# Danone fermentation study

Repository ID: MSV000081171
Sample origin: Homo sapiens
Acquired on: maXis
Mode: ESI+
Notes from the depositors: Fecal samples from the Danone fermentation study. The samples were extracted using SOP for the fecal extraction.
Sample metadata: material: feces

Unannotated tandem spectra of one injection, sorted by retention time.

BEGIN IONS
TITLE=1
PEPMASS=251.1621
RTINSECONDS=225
251.1589 100
241.0836 10
233.1519 14
233.1084 5
219.0533 4
214.9917 5
211.0258 8
203.0220 7
192.1446 6
188.0574 7
185.9266 7
181.1233 6
167.1074 5
166.0717 7
166.0496 8
164.0739 5
161.0997 4
119.0856 6
111.0825 7
111.0454 8
107.0810 8
79.0547 5
END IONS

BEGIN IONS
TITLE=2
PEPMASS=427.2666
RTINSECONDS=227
427.2677 100
425.2978 6
425.2607 6
425.2166 48
410.2920 7
410.2556 6
351.2238 6
339.0895 6
263.0815 9
256.1059 5
231.0550 7
227.0578 6
212.1326 5
211.1048 6
209.1180 6
199.0713 5
194.1148 5
185.9926 5
161.0612 8
151.0814 5
148.9039 5
147.1187 5
143.1009 5
136.0767 6
135.0831 5
125.0938 6
114.0676 10
93.0709 8
END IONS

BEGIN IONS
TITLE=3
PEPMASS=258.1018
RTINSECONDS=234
258.1009 100
249.1041 5
248.1064 10
240.1361 7
236.7681 6
233.0371 7
215.0219 17
212.1131 5
209.0621 6
197.0123 41
196.1069 7
193.1487 6
179.0010 14
173.0624 7
170.1255 5
164.0775 48
163.0758 47
160.9794 10
159.8777 8
155.0011 8
151.0400 5
138.0584 8
117.0946 5
113.0585 5
105.0351 71
103.0802 10
84.0816 5
81.8960 5
END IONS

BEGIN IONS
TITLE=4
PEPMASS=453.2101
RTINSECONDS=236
453.2143 100
451.2690 57
451.2043 14
451.0388 5
433.2567 4
432.2516 4
424.2735 4
417.2625 7
393.2109 8
351.1690 4
348.1346 5
335.1915 5
335.0629 4
334.1282 4
309.1667 6
291.0970 6
263.0945 4
261.1399 4
247.0872 11
245.1602 4
236.0966 4
234.1250 5
233.1078 4
221.1129 7
209.0807 12
169.0688 4
149.0605 7
85.0704 5
END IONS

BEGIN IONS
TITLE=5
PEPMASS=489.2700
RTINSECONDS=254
487.3186 11
487.2723 10
487.2305 20
487.1644 16
472.2638 23
471.2621 46
453.2518 36
430.3497 15
415.2317 11
362.2045 9
320.1262 9
301.1648 21
283.1813 10
283.1513 22
275.0779 10
261.0403 26
247.0920 9
245.1383 75
241.1530 12
228.1352 12
227.1300 100
181.1160 15
168.0866 9
164.1174 10
160.0704 9
135.1220 10
121.1036 27
85.0673 9
END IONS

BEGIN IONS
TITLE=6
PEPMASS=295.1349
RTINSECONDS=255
295.1327 83
293.2140 11
293.1350 7
277.2154 6
277.1836 6
275.1956 7
273.0976 4
251.0746 5
247.1703 5
239.1860 5
239.1182 5
230.1941 5
217.1624 7
209.1072 5
189.0777 5
183.0878 5
174.0603 5
173.0652 9
149.0588 48
148.0846 9
147.0804 46
122.0670 10
121.0640 100
120.9180 4
107.0508 38
95.0560 7
93.0711 6
91.0540 9
END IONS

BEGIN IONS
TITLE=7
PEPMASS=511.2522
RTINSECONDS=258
511.2543 100
509.3540 5
509.3071 6
509.2645 7
493.3235 4
477.2395 3
472.3478 3
442.6756 3
435.1964 4
385.2455 3
367.1689 4
365.1334 5
299.1512 4
295.2239 3
289.1915 3
289.1096 3
285.0886 5
273.1985 3
270.1353 4
255.1429 3
237.1203 4
233.1139 3
229.0744 3
167.1085 4
139.1111 4
137.0476 3
125.0989 3
123.0810 5
END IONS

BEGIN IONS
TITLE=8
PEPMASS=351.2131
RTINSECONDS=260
351.2149 100
349.1940 13
333.1997 4
301.0286 4
291.9071 3
291.0926 6
288.2187 3
277.2204 4
271.0917 3
267.0597 4
265.0981 4
259.2104 4
245.0359 4
233.1460 3
225.1138 3
191.0257 5
189.1237 4
185.1333 4
184.0467 5
182.9939 4
176.0244 4
166.1220 3
163.0748 4
149.0981 6
147.0811 4
133.0838 4
124.0908 3
87.0420 3
END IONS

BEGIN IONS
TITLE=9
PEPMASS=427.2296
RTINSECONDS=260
427.2261 100
425.2211 27
411.2427 21
409.2238 8
408.2486 13
378.9754 8
335.1171 9
334.0867 9
327.1111 9
316.1843 7
311.2266 8
300.1207 7
267.1247 8
264.0819 10
245.1408 11
227.1208 12
227.0893 7
220.1355 7
197.1145 9
180.9101 7
179.0052 7
149.0598 9
125.0929 8
119.0930 7
109.1033 7
107.0850 7
83.0837 7
83.0551 11
END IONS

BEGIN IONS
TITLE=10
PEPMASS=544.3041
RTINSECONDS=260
544.3072 100
542.3676 9
541.3572 8
541.2916 13
519.0050 8
507.4951 15
507.3600 10
499.2583 7
498.4937 13
484.2904 22
467.2798 17
466.2750 40
427.2387 7
395.9965 7
375.0749 7
367.2338 8
353.1826 7
345.2223 7
337.1047 79
336.9192 7
251.1605 8
245.0695 10
233.0745 14
171.1195 15
147.0546 7
139.1217 7
132.0874 8
123.0819 9
END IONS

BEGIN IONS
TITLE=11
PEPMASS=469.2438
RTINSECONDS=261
469.2481 41
467.2233 100
433.2395 20
416.2706 9
409.7190 11
378.6716 14
364.2063 11
357.0962 9
345.1501 10
330.1928 10
304.7141 9
292.1958 12
261.1082 12
245.0653 11
243.0923 9
233.0773 9
227.1231 9
225.1541 11
201.0538 11
197.0477 10
182.1250 12
179.1068 9
151.1123 9
149.0857 10
131.0885 9
124.0468 14
123.0430 13
109.0609 11
END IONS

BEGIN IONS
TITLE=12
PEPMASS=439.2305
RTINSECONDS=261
439.2322 100
437.2921 15
437.2445 18
392.3358 6
370.6501 6
363.6969 6
339.2332 7
337.1552 5
326.1513 6
322.1319 8
285.0746 5
263.0821 6
261.1060 6
245.1374 5
233.0873 6
225.1749 5
219.1483 10
208.1196 5
201.1262 10
195.0744 5
177.1936 6
177.0178 6
171.0882 5
155.1312 5
152.9977 6
149.0924 5
149.0573 8
98.1063 6
END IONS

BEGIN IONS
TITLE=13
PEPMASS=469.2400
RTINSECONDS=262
469.2414 100
467.2795 16
467.2292 30
466.2658 12
453.2489 7
413.0945 6
359.2242 7
351.1807 7
337.3565 7
304.7281 7
287.1349 6
281.1282 8
279.2090 6
278.1697 7
267.1180 6
258.1190 7
232.0884 7
227.1237 7
225.1078 6
209.1530 6
191.0575 8
179.1175 7
163.0735 8
149.0965 8
137.0632 6
135.0767 6
133.1030 7
83.0890 6
END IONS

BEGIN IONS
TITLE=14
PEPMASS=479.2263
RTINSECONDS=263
479.2244 100
477.3221 5
477.2862 16
477.2411 13
476.3498 5
476.2578 11
475.8343 7
461.3089 5
461.2216 6
391.2719 6
385.1969 5
364.1731 25
352.2267 4
340.2119 5
332.1384 5
292.1529 20
265.1033 5
243.1624 5
236.0920 6
230.0066 6
223.1758 5
221.1261 5
195.0312 5
189.1617 5
180.0660 46
177.1036 5
167.0728 7
149.0592 4
END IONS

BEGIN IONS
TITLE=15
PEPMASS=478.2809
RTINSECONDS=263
478.2803 100
476.2674 17
476.2299 18
459.2745 15
444.2460 11
440.3155 14
437.0909 15
428.4233 16
421.1293 13
365.1851 23
339.1554 13
336.1402 11
293.1593 14
293.1216 13
292.1523 53
290.1424 15
289.1666 11
265.1404 13
245.1073 15
208.0939 11
197.0547 11
193.1310 12
180.0665 75
173.0735 11
167.0570 13
135.1093 12
106.0544 13
94.0604 11
END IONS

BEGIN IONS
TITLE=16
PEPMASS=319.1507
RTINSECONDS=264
319.1499 100
317.1778 13
313.0125 9
312.1397 11
310.1516 9
304.2396 9
301.1789 12
269.1296 15
247.1201 9
237.0509 7
236.1445 11
233.1163 15
199.0898 9
197.1147 8
195.0441 11
193.1484 7
183.1378 10
166.0839 14
165.0929 8
163.1142 9
161.1349 7
151.0627 8
149.0564 10
132.1071 7
123.0750 10
123.0433 10
111.0489 7
107.0719 7
END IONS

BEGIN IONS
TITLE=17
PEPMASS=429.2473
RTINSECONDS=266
429.2447 100
427.2635 40
427.2050 17
414.2186 8
413.2570 10
411.2374 10
409.0571 6
395.2410 17
393.2355 7
391.1155 7
382.1531 6
280.1705 6
269.1368 6
267.0803 6
248.2025 6
203.0315 7
189.1137 8
183.1373 6
161.0978 6
159.1198 9
127.1093 6
125.0971 10
107.0932 7
99.0790 10
97.1003 12
95.0895 7
85.0698 6
81.0737 6
END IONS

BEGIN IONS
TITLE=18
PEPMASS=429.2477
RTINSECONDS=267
429.2470 100
427.2566 27
427.1615 11
425.1592 10
413.2505 20
412.2909 13
411.2307 16
411.1667 9
409.2587 11
408.3188 9
395.2494 23
393.2159 11
385.1690 11
363.2087 9
253.1459 11
247.0733 11
243.0615 10
241.1528 9
231.1158 9
227.1304 9
209.1577 11
203.1271 14
190.0045 9
169.1303 9
163.0392 11
149.0609 10
121.1016 12
119.0937 9
END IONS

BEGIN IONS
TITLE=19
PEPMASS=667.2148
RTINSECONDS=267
665.4315 3
664.4205 2
664.3676 2
664.3114 2
649.3404 3
635.3033 2
502.3111 3
464.7039 2
455.2495 2
397.1756 2
379.2422 2
366.2615 2
358.0675 2
355.1025 4
354.1051 23
353.9154 3
353.2291 4
353.2077 3
353.0998 100
338.1125 12
337.1027 57
312.0086 2
299.0844 4
275.1210 2
260.0890 3
227.1195 3
171.0226 2
129.0169 2
END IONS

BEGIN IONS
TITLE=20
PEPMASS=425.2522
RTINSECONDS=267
425.2513 100
423.2884 12
423.2349 10
423.1872 9
395.3018 7
391.2651 9
388.2877 9
367.2218 7
367.1154 8
358.1609 9
352.2056 7
285.2231 7
278.1335 7
275.1257 8
249.1528 7
221.1283 7
213.0889 7
211.1120 10
203.0713 9
201.1283 8
180.9880 12
155.1047 8
152.9938 12
149.0547 7
137.0634 8
125.0963 9
107.0767 6
95.0857 7
END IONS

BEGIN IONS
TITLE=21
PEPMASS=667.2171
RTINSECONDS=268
665.4484 5
665.3972 6
648.3493 4
645.5457 4
633.3882 6
593.2986 4
573.0107 5
531.2898 4
491.3147 4
373.2185 4
368.1912 4
356.1032 4
354.2276 6
354.1045 20
353.2246 5
353.1000 100
351.1871 6
350.2084 6
349.1967 6
341.1460 5
338.1083 25
337.1051 72
335.1887 4
273.1042 5
215.1714 4
195.1344 4
193.0780 5
180.9035 4
END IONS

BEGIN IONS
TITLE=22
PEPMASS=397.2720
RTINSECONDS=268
397.2669 100
395.2816 10
395.2363 7
395.2023 8
395.1543 7
379.2476 5
357.3030 4
357.2750 8
356.9658 4
345.2451 5
290.1453 5
273.1979 5
261.1920 4
227.1310 6
210.1177 4
208.1326 4
193.1203 8
163.1122 6
161.0963 6
155.1093 4
153.0909 10
149.0939 5
149.0591 4
146.1071 4
139.0801 5
127.1114 5
101.0599 4
99.0446 10
END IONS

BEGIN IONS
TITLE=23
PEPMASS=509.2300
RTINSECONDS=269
509.2308 100
507.3721 11
507.2982 9
507.2580 15
507.2229 6
506.2655 8
491.2988 6
471.2621 7
464.0731 6
459.7027 6
413.2473 7
383.1899 8
377.2552 6
353.1936 8
349.1517 9
338.1720 7
301.1596 6
299.1395 33
292.1953 6
289.2153 6
289.1548 7
276.1429 9
275.1453 11
242.1415 6
229.1350 7
215.1802 8
138.0485 6
127.1100 6
END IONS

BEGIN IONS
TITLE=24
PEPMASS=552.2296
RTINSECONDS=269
549.3828 56
549.3184 34
549.2754 27
547.2233 15
533.2314 13
530.2275 29
529.2126 100
527.4961 20
519.3463 18
511.2016 30
494.1949 24
493.2024 19
432.2418 20
431.2459 33
414.2458 14
413.2395 67
395.2307 50
339.0996 17
337.1025 17
335.2290 16
335.1782 16
311.1279 13
225.1635 13
207.0660 16
163.0781 14
143.1055 17
129.0647 12
127.1146 22
END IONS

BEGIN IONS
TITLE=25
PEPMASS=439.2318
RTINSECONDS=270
439.2302 100
437.3013 32
437.2432 17
436.2707 21
413.2446 13
399.0666 9
369.3176 9
329.7948 11
281.1120 11
277.1941 8
276.1628 8
261.1317 10
255.1139 11
245.1236 9
231.1367 11
211.0931 11
189.0375 9
183.0454 10
165.1299 10
165.0935 12
155.0888 9
141.0649 23
129.0950 9
123.0996 9
121.1021 10
121.0795 8
105.0359 12
81.0760 10
END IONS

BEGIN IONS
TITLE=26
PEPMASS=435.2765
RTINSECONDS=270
435.2700 100
433.2572 40
417.2547 6
399.2426 7
397.2769 6
388.2070 5
363.6997 6
345.2017 8
338.9070 7
319.1650 9
291.1270 7
265.0127 7
258.1965 6
251.1202 6
248.1281 8
245.0791 6
229.1434 7
227.1294 11
220.1208 7
201.1101 6
192.1047 6
189.1283 5
189.1096 7
155.1111 6
155.0699 6
127.1056 6
123.1144 6
97.0281 5
END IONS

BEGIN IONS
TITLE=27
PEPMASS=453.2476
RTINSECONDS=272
453.2476 100
451.2621 18
451.1910 6
451.1373 4
451.0547 4
450.3149 4
367.0513 4
350.1199 5
335.1505 4
298.1545 5
271.1977 4
265.1402 4
246.1211 5
245.1405 4
245.1160 4
244.1341 4
237.1056 4
235.0938 4
233.0842 6
227.1295 5
222.0589 5
209.1183 5
208.1415 4
195.1440 7
189.1155 5
149.0987 4
139.1040 4
133.1033 4
END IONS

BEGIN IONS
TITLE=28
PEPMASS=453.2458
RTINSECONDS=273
453.2475 100
451.2696 21
451.2083 18
444.0921 8
421.2737 9
405.2163 8
340.1049 7
335.1780 11
319.0825 7
311.1495 10
278.0781 9
274.1327 8
267.1249 16
233.0722 11
227.1226 9
217.1420 9
211.0950 10
195.1026 8
143.0904 12
139.0607 10
133.0610 7
125.0914 11
122.0792 7
121.1003 12
115.0521 9
107.0818 7
105.0350 9
81.0325 7
END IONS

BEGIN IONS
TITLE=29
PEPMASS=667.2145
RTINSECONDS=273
665.2432 9
664.4056 10
543.3046 6
539.3388 7
447.2383 7
421.2106 7
381.0036 8
365.1350 12
355.1825 8
355.1125 7
354.0994 26
353.1843 11
353.0997 100
351.1968 10
351.1490 7
347.1837 8
343.0612 7
339.1161 11
338.1057 24
337.1031 95
336.1863 8
335.2217 27
335.1833 51
295.1602 6
204.0820 8
183.0973 7
149.0638 7
147.0932 6
END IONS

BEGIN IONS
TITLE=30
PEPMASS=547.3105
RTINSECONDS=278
545.3595 7
545.3209 7
545.2534 12
544.3359 7
530.3015 13
529.3143 16
527.3043 6
433.2132 6
412.1598 8
393.1588 6
384.2187 11
373.2168 7
369.2285 9
359.2058 14
342.2101 7
338.1111 21
337.1061 100
316.2700 7
245.1374 7
234.1865 6
233.0795 14
227.1262 11
213.1106 10
175.1087 7
145.0947 6
135.0796 8
129.0939 7
99.0475 7
END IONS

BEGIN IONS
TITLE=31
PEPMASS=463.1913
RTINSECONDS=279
463.1975 100
461.3384 11
461.2860 22
461.2499 22
460.2732 11
443.2717 11
425.0800 8
416.1885 8
380.1992 8
366.3818 10
351.2381 11
344.2831 8
304.2013 8
296.1503 13
293.2127 10
277.1869 11
276.1597 9
253.1559 9
245.1397 10
200.0744 10
190.1208 9
161.0569 8
149.1354 11
123.1232 9
117.0563 8
109.0677 17
97.0987 9
93.0694 9
END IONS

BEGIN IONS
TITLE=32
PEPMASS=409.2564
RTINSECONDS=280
409.2575 100
407.2338 9
407.2061 9
406.7424 4
399.0105 4
391.2959 3
382.1614 4
375.1820 4
349.1589 4
343.1191 4
333.1568 7
320.1024 4
311.1579 3
283.0968 4
271.1081 3
264.9977 4
257.0466 6
234.1983 5
223.1165 6
213.1357 4
198.0918 4
194.1901 5
177.8360 4
169.1156 3
159.0866 5
141.1043 5
123.0828 7
81.0321 8
END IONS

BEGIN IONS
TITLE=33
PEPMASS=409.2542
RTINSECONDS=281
409.2576 100
407.2401 25
407.1972 9
407.1634 11
393.1807 6
387.6571 5
378.2075 5
376.2217 7
375.3120 6
373.2054 12
371.1737 6
337.1615 5
329.1891 5
325.1606 6
313.1082 5
310.2261 5
292.1875 6
291.1913 6
290.0235 6
279.1369 6
227.0563 5
221.0900 8
211.1306 5
211.0909 6
208.0896 6
165.0907 10
163.1091 9
149.1005 6
END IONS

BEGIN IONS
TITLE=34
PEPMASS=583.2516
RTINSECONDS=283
581.2916 16
580.3209 5
580.2699 6
531.1606 5
464.7448 5
457.7475 6
407.2180 4
381.2509 5
365.1360 5
347.1807 4
339.2151 7
339.1161 6
338.1055 19
337.2298 5
337.1063 100
336.2185 5
335.2183 7
335.1860 5
269.1414 12
268.1687 9
267.1633 4
262.0871 4
232.1351 5
226.1179 6
206.1255 4
193.0884 4
161.0968 5
123.0431 4
END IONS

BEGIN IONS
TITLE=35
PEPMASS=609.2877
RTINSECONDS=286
609.2871 100
607.3141 12
606.3008 6
588.3426 5
574.3977 4
439.2806 4
436.2093 4
435.2019 11
423.1980 9
421.1833 4
411.1390 5
408.2754 5
383.2297 4
365.1397 8
337.2416 9
337.1266 8
337.1016 10
334.1656 6
301.0920 4
279.2372 4
271.1445 4
270.9957 5
267.1184 4
244.0941 4
227.1273 6
210.0729 7
189.1131 6
95.0519 5
END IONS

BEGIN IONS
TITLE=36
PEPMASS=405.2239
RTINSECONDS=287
405.2250 100
403.2165 24
383.1400 9
380.8657 9
380.2880 10
363.2372 9
351.2454 21
337.1025 12
277.2167 23
269.1835 9
264.7053 10
261.1456 10
259.1508 13
229.1422 22
209.1122 8
196.1296 9
193.1273 9
188.1271 9
185.0875 16
171.1092 13
138.0620 8
137.0883 9
121.0990 8
119.0807 11
95.0500 15
93.0689 9
85.0306 8
81.0302 9
END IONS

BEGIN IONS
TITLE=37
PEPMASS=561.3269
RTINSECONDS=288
561.3340 62
559.3412 33
559.3087 19
558.3128 31
544.3160 23
543.3115 82
543.2705 19
526.3206 23
525.3029 33
523.3173 21
415.2295 38
401.2180 61
388.2464 22
387.2368 37
383.2104 48
373.2207 100
369.2279 56
355.2123 62
299.1800 19
231.1191 25
227.1292 89
213.1150 51
190.1169 17
189.1129 47
175.0981 21
171.1019 33
157.0808 20
125.0974 84
END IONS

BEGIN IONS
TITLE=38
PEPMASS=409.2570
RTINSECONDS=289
409.2542 100
407.2157 8
395.4773 5
376.1299 4
375.3107 5
373.2769 5
360.8969 4
349.2292 5
346.2798 4
331.1640 4
329.2256 4
321.2281 5
297.0739 4
279.1581 4
261.0383 5
223.1418 5
208.0970 4
206.1265 4
193.1214 6
179.1794 3
175.0944 4
164.1040 4
154.9801 4
145.0971 4
127.0200 4
125.1308 4
125.0952 3
74.9291 4
END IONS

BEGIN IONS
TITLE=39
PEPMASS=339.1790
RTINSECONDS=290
339.1772 15
337.2364 2
337.2018 3
337.1060 100
255.1020 7
211.0940 3
177.0556 6
147.0442 11
145.0291 3
119.0483 3
END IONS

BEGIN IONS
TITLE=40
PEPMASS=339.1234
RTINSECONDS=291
339.1227 32
337.2343 3
337.1044 100
256.1058 5
255.1028 18
245.0829 3
223.0746 4
177.0551 13
147.0432 16
145.0285 4
119.0475 2
END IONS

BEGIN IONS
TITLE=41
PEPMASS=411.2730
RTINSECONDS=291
411.2694 100
409.2562 57
409.2275 27
409.0897 11
395.2835 12
395.1993 10
389.1894 9
350.2310 10
341.2381 10
311.0986 17
305.1840 14
299.1389 9
295.1891 9
293.2104 15
290.1356 14
277.0755 11
266.0120 11
251.1376 11
239.1370 10
237.1017 12
225.1603 9
219.1008 12
213.0420 9
204.0368 11
149.0587 12
143.0700 9
132.0809 14
99.0449 11
END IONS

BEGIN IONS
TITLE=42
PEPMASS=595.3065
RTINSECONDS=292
595.3052 100
593.3289 21
592.4031 16
591.7942 7
588.7444 5
549.2902 5
529.2975 7
435.2284 5
425.7285 5
407.2134 18
395.2752 5
371.2204 5
337.1018 30
314.8738 8
310.1713 6
304.1836 5
279.1572 32
251.1271 6
227.1299 5
221.1536 6
211.0407 6
209.0823 9
192.0285 5
191.1108 6
181.1255 9
143.0235 5
127.1083 5
117.0911 8
END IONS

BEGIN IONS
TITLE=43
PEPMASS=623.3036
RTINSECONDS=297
623.3044 100
621.4087 12
621.3577 2
621.2959 4
620.3712 2
604.3989 2
581.3644 2
475.9921 2
438.2050 1
437.2130 10
435.2009 9
398.2472 2
370.2081 2
365.1398 2
356.2101 1
337.1034 7
307.1877 2
306.0828 1
233.0758 3
228.1347 2
227.1260 2
209.0762 4
200.1145 1
199.1509 2
153.0906 3
125.0959 2
110.0700 1
83.0535 2
END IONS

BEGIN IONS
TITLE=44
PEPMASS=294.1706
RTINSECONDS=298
294.1710 100
278.2365 2
277.2181 5
277.1567 3
275.1964 2
235.1689 2
222.0792 2
197.0953 3
196.0953 30
189.1134 2
180.0697 5
176.0339 2
173.1308 2
171.1191 2
167.0582 7
166.0488 11
164.0766 5
154.0587 2
153.0522 4
151.1127 2
145.1000 3
140.0336 2
137.0945 2
136.1249 2
135.1196 2
125.0917 2
121.1044 2
97.0959 2
END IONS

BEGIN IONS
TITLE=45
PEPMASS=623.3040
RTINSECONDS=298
623.3033 100
621.4129 13
621.3558 3
621.2805 5
620.3842 3
542.1870 3
510.2637 3
438.2147 3
437.2184 7
435.1915 6
393.1646 3
365.1376 9
355.2070 3
353.1986 4
338.1103 3
337.1037 12
321.2029 2
311.1442 3
307.1909 5
247.0917 3
213.1442 2
211.0960 4
209.0799 5
189.1130 2
177.1288 3
147.0055 3
136.1248 2
125.0980 6
END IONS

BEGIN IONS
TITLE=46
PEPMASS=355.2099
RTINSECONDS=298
355.2112 100
353.2290 15
353.1955 19
341.1995 8
339.2642 8
337.2548 8
318.2440 8
309.2614 11
270.1220 9
254.1932 9
254.0962 8
245.1631 10
223.1411 10
223.1081 10
213.1511 7
199.0105 7
191.0742 15
155.1485 7
151.1187 9
149.0514 8
146.1070 11
145.1017 8
111.1145 8
109.0680 9
107.0903 8
105.0704 8
95.0845 9
85.0262 8
END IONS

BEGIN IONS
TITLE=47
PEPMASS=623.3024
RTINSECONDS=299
623.3024 100
621.4107 30
620.3879 6
620.3068 7
592.6223 8
549.8168 6
525.2300 7
489.2125 8
485.9865 8
437.2142 6
413.2663 9
367.1491 7
338.1037 8
337.1036 25
332.9421 9
308.1884 7
307.1880 19
306.8529 11
306.1660 6
234.0917 6
233.0816 7
226.0645 9
209.0771 7
203.1274 6
191.1920 9
189.0974 9
178.1325 7
147.1157 9
END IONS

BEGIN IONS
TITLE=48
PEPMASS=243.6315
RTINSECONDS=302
241.0994 52
235.0332 61
232.1292 63
232.0464 46
231.1238 59
230.0848 70
227.1611 74
223.1163 48
223.0779 54
218.1241 52
211.0839 54
199.1644 65
192.0883 63
191.1952 54
188.1019 46
175.0939 61
167.1073 74
161.1291 100
159.1181 54
155.1523 63
149.0591 65
139.0843 72
131.1385 87
122.0342 57
113.9571 46
109.1020 83
95.0883 46
83.0872 48
END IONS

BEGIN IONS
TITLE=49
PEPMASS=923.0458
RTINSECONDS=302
790.9949 14
789.9879 100
769.9877 6
678.9777 15
677.9767 53
675.9886 9
657.9785 8
655.9814 6
566.9535 7
565.9594 22
545.9562 8
543.9547 6
454.9394 9
453.9453 25
451.9437 5
433.9415 13
431.9485 7
413.9403 7
342.9160 5
341.9307 9
339.9416 7
321.9300 37
319.9361 14
299.9237 7
250.9136 10
247.9336 25
246.9236 5
245.9354 9
END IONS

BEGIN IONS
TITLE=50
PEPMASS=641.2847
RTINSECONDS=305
641.2833 100
639.3406 12
638.2951 5
624.3971 5
623.3584 5
523.3706 5
472.1879 6
471.1876 15
469.2569 7
454.1895 9
453.1764 32
451.2176 5
431.7276 5
415.1508 7
412.2926 6
377.1020 5
365.1366 5
339.1288 5
337.1075 9
324.1471 7
301.0938 6
263.0800 25
247.0705 6
245.0709 36
227.1287 30
227.0609 19
203.1273 5
163.1195 5
END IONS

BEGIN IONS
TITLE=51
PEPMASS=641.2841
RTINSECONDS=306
641.2866 100
639.3252 10
621.3355 9
510.2864 9
472.2039 13
453.2010 10
453.1822 9
451.2729 10
440.3232 10
338.1137 12
337.2314 11
337.1035 24
335.2105 18
331.1978 10
326.2693 9
325.2096 10
325.1742 12
324.1409 11
263.0779 27
255.1365 9
245.0686 28
227.1299 25
227.0638 13
189.1171 10
177.0594 9
161.1024 10
149.0613 11
99.0443 12
END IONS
